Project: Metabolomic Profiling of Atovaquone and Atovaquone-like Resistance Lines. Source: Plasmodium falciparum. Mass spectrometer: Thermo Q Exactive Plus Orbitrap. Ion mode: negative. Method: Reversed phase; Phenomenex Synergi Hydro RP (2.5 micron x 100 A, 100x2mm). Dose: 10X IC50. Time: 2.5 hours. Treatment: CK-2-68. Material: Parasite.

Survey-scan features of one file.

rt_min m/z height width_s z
14.89 125.061 1.5e5 9 -
14.89 431.192 1.4e5 7 -
14.89 132.030 1.0e5 15 -
14.89 381.559 9.8e4 6 -
14.90 137.024 4.4e5 6 -
14.90 175.036 3.8e5 13 -
14.90 230.176 2.3e5 9 -
14.91 503.960 3.0e5 5 1
14.91 290.198 2.2e5 9 1
14.92 205.105 3.2e5 8 -
14.92 142.124 2.7e5 10 -
14.92 402.011 2.7e5 6 -
14.92 289.010 2.0e5 5 2
14.92 261.135 1.8e5 6 -
14.92 240.485 1.3e5 5 -
14.92 282.207 1.2e5 6 -
14.92 272.223 1.2e5 10 -
14.92 197.082 1.1e5 17 -
14.93 202.109 2.8e5 13 -
14.93 203.093 2.3e5 10 -
14.93 399.323 1.7e5 6 1
14.93 523.168 1.2e5 5 -
14.93 390.058 1.2e5 6 2
14.93 191.090 1.1e5 6 -
14.93 438.081 1.0e5 6 -
14.94 133.014 5.3e5 13 -
14.94 354.984 3.1e5 6 -
14.94 266.153 2.1e5 6 -
14.94 199.098 1.1e5 12 -
14.94 322.004 9.9e4 4 -
14.95 130.944 5.8e5 8 -
14.95 165.019 4.8e5 17 -
14.95 305.045 2.4e5 16 -
14.95 337.035 1.5e5 4 -
14.95 645.015 1.1e5 5 -
14.95 115.004 1.0e5 26 -
14.95 388.541 1.0e5 3 -
14.95 129.056 4.4e5 12 -
14.95 116.929 4.1e5 22 -
14.95 396.994 3.9e5 5 -
